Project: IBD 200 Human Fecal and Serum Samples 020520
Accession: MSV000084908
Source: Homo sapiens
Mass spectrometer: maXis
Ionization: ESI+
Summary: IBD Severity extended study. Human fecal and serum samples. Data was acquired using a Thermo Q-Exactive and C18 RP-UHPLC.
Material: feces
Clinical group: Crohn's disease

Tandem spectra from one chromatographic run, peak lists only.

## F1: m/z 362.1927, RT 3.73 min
87.044:9 89.057:6 131.002:5 133.088:4 180.101:10 320.906:4 338.912:6 359.687:19 360.178:4 360.691:5 362.191:100

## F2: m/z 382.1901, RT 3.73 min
111.078:2 120.081:4 121.083:3 128.065:2 168.109:4 177.113:2 180.101:4 204.082:2 326.001:2 331.212:3 380.684:2 382.187:100

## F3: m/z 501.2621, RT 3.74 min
89.058:4 114.065:2 120.078:3 133.087:5 137.081:2 155.072:2 168.105:2 173.089:2 177.111:2 181.084:2 243.131:3 270.180:2 277.099:1 279.097:2 281.286:2 283.170:2 430.151:2 440.174:1 481.259:2 484.240:2 498.251:14 498.749:12 499.250:4 499.746:2 501.258:100

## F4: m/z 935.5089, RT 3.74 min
935.393:4 935.502:100

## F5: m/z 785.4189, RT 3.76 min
785.265:1 785.414:100 785.870:1

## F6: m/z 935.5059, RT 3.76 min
622.042:8 935.504:100

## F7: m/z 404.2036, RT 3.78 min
69.035:2 123.082:1 165.061:1 180.100:1 195.063:1 227.029:1 233.065:2 238.037:1 238.095:1 250.109:2 256.049:3 305.157:1 335.886:1 370.090:1 379.177:2 379.688:1 381.132:5 382.149:1 399.132:1 401.196:4 401.693:6 402.194:2 404.201:100

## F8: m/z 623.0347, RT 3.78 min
289.942:4 331.954:6 351.960:5 393.970:11 413.977:9 415.971:9 455.989:15 457.986:5 475.992:16 477.988:31 540.006:77 541.009:10 558.017:25 623.031:100

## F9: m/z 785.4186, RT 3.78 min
177.109:1 673.301:1 785.415:100

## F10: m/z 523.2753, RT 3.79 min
89.060:5 90.062:1 95.049:1 133.086:6 136.075:1 155.069:1 177.111:1 180.103:1 195.122:2 199.101:1 205.088:1 217.104:1 243.120:1 261.131:1 262.114:1 271.180:1 290.103:1 305.158:1 328.158:1 331.180:1 347.150:1 375.203:1 393.204:1 433.209:1 444.976:1 477.233:1 485.141:1 494.752:1 502.253:1 505.772:1 520.261:14 520.337:1 520.765:10 521.263:4 521.771:1 523.272:100

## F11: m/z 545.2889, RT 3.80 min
116.073:1 133.086:1 175.056:1 180.101:1 213.121:1 261.136:1 349.182:1 534.245:1 541.644:1 542.277:11 542.780:5 543.278:4 543.778:1 545.286:100

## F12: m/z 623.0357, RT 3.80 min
331.956:5 351.959:4 353.958:4 393.973:14 413.978:6 415.973:11 455.988:14 475.993:13 477.989:30 540.006:73 541.012:9 558.018:21 623.033:100

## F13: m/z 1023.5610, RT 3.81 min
644.014:2 960.051:2 1023.554:100

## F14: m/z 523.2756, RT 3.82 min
87.046:1 89.061:2 133.085:2 177.113:1 243.125:1 261.132:1 520.264:13 520.767:8 521.267:3 521.760:1 523.272:100

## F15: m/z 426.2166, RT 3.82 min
126.089:1 144.078:1 180.101:2 182.044:1 191.057:1 240.110:1 252.129:1 296.067:1 303.146:1 347.165:1 353.692:1 390.689:1 391.195:1 423.209:2 423.709:3 424.207:1 424.707:1 426.215:100

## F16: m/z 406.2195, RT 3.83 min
87.045:1 89.064:3 122.063:1 129.056:1 133.085:2 144.077:2 155.103:1 166.089:2 221.138:2 225.125:1 238.042:1 246.122:1 301.103:1 305.904:1 347.160:1 387.155:1 403.206:1 403.708:7 404.200:5 404.701:4 406.217:100

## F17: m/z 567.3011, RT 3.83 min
89.061:1 133.083:1 155.071:1 177.113:1 217.103:1 305.181:1 437.228:1 501.264:1 564.291:14 564.794:4 565.288:7 565.797:2 567.298:100

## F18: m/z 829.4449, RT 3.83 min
289.152:2 732.282:3 829.440:100

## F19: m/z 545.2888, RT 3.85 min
89.060:3 133.085:2 177.112:1 180.100:1 199.098:1 243.122:1 542.277:12 542.778:9 543.278:3 543.784:1 545.285:100

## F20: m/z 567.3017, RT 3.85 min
89.060:2 133.087:3 175.096:1 177.114:1 283.175:1 287.160:1 305.154:1 546.283:1 546.771:1 553.866:1 556.299:1 564.292:9 564.789:6 565.291:4 565.791:1 567.299:100

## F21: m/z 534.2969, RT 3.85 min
81.035:10 87.048:13 89.061:100 90.063:13 111.044:21 129.056:9 133.087:99 155.068:12 173.076:22 177.112:27 180.105:8 195.123:9 199.095:21 217.106:48 243.123:16 244.123:8 252.127:9 261.130:37 262.134:9 265.134:10 287.149:15 305.155:22 306.163:15 331.173:10 349.182:48 371.168:9 389.175:15 393.208:43 394.211:13 395.217:8 415.194:13 437.235:33 438.237:10 501.253:10 503.249:10 521.261:9

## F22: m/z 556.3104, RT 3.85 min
89.060:23 111.047:6 126.093:10 133.086:38 137.058:7 149.109:6 155.070:6 175.099:7 177.116:17 180.102:7 194.115:5 217.104:23 243.122:5 261.133:12 262.136:7 277.115:7 305.157:14 331.173:9 349.185:17 350.186:7 393.211:13 405.202:6 433.202:6 437.232:21 481.253:7 523.271:100 523.771:25 524.273:9 526.732:7 531.254:15 531.762:21 534.263:8 534.761:6 553.278:7 553.786:8 554.228:8

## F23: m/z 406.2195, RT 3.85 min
136.075:4 149.154:4 177.106:4 219.121:4 404.202:11 406.216:100

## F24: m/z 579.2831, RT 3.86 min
89.060:9 133.086:11 177.112:2 217.105:2 221.134:2 261.130:6 287.144:4 305.159:5 306.163:2 331.174:3 349.189:7 393.206:4 437.232:4 481.262:2 545.285:100 545.785:43 546.288:22 546.791:7 547.290:2 553.266:29 553.769:12 554.270:4 554.771:4 556.275:3 556.770:3 557.280:3

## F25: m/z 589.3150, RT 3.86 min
89.059:1 131.071:1 133.085:1 217.106:1 305.157:1 349.180:1 393.225:1 542.775:1 545.282:1 565.291:1 586.048:1 586.303:15 586.806:6 587.304:4 587.805:1 589.311:100

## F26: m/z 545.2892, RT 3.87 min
89.060:4 133.086:4 177.110:1 195.121:1 243.123:1 287.143:1 327.198:1 349.188:1 393.211:1 437.235:1 529.298:1 542.277:11 542.778:8 543.282:3 545.285:100

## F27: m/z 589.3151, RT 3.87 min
89.059:1 133.085:2 155.068:1 261.130:1 305.167:1 349.178:1 437.229:1 542.246:1 586.037:1 586.302:14 586.803:8 587.307:3 587.808:2 589.311:100

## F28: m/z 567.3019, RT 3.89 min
89.060:2 133.086:2 177.114:1 564.289:11 564.791:6 565.291:3 565.790:1 567.299:100

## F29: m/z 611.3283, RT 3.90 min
89.060:1 133.088:1 180.099:1 261.128:1 287.145:1 305.163:1 393.212:1 437.234:1 545.285:1 564.753:1 567.300:1 608.314:14 608.817:7 609.316:5 609.816:2 611.324:100

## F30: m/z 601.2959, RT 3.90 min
89.059:11 133.086:24 134.088:4 171.113:3 173.079:4 177.112:7 217.102:7 229.114:3 243.121:5 261.129:9 287.148:6 305.157:8 306.151:3 318.172:4 349.184:9 351.188:2 357.178:3 389.176:2 393.208:8 399.224:3 437.241:5 442.265:4 470.265:6 471.273:2 481.259:6 482.254:2 547.270:2 567.300:100 567.800:58 568.301:18 568.803:6 575.279:43 575.783:30 576.281:11 578.280:6 583.250:3

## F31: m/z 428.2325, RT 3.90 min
86.099:6 133.087:14 180.103:9 210.111:7 221.135:6 222.136:5 234.074:5 416.232:5 425.219:9 426.214:29 426.709:14 428.231:100

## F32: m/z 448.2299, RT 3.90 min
89.060:17 99.047:6 129.103:7 136.075:11 144.075:13 155.068:6 164.069:7 177.111:8 251.084:6 304.163:7 357.416:6 432.149:6 439.168:6 445.215:10 448.229:100

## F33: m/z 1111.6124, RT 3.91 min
213.131:5 221.839:5 1111.610:100

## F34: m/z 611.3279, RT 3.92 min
89.061:2 133.085:4 155.071:1 177.112:2 261.130:1 349.180:1 393.210:1 437.227:1 600.304:1 608.318:11 608.822:6 609.318:6 609.817:1 611.324:100

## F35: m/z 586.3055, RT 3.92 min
89.061:7 111.044:1 133.085:13 137.059:1 155.070:2 173.080:2 175.094:1 177.111:5 195.121:1 199.098:1 217.106:3 221.132:1 239.145:1 241.104:1 243.123:2 261.129:3 263.150:1 269.143:1 287.147:3 305.173:2 327.199:1 331.176:1 349.187:1 371.140:1 375.204:1 393.207:3 419.224:1 437.231:2 481.261:3 503.263:1 578.319:1 578.818:2 586.302:100

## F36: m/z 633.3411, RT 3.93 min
89.059:2 133.085:2 177.115:1 254.119:1 261.130:1 287.149:1 305.153:1 349.179:1 481.259:1 534.951:1 565.288:1 567.300:2 567.795:1 568.308:1 586.275:3 586.769:1 587.270:1 589.825:1 597.313:1 614.236:1 622.354:1 630.329:12 630.831:7 631.333:4 631.829:2 633.338:100

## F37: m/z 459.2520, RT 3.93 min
89.060:10 99.045:8 126.088:6 131.068:7 166.086:100 167.090:14 208.104:6 274.092:26 305.158:8 334.111:20 335.127:6 365.142:5 386.156:5 391.196:6 393.206:9 399.172:8 416.736:5

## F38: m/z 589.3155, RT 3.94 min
87.045:1 89.060:2 133.085:4 177.111:1 239.148:1 261.130:1 287.147:1 393.207:1 586.303:12 586.806:7 587.305:3 587.811:1 589.312:100

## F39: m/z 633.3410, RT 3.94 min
89.061:1 133.085:2 155.068:1 177.114:1 261.131:1 349.182:1 437.239:1 567.802:1 589.317:1 622.847:1 630.331:11 630.828:8 631.331:4 631.828:1 633.337:100

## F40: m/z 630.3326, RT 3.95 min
89.059:12 133.086:25 155.067:3 166.084:3 177.109:7 185.167:3 199.096:4 227.100:3 241.148:3 261.126:5 283.174:4 287.148:5 305.151:6 306.159:2 321.128:2 393.210:5 437.240:9 463.247:2 481.259:2 512.300:2 521.301:14 521.798:5 525.278:4 578.649:2 586.778:4 589.309:3 596.085:2 597.310:2 612.310:4 619.810:2 620.305:4 622.337:3 622.852:4 627.337:4 628.340:3 630.330:100
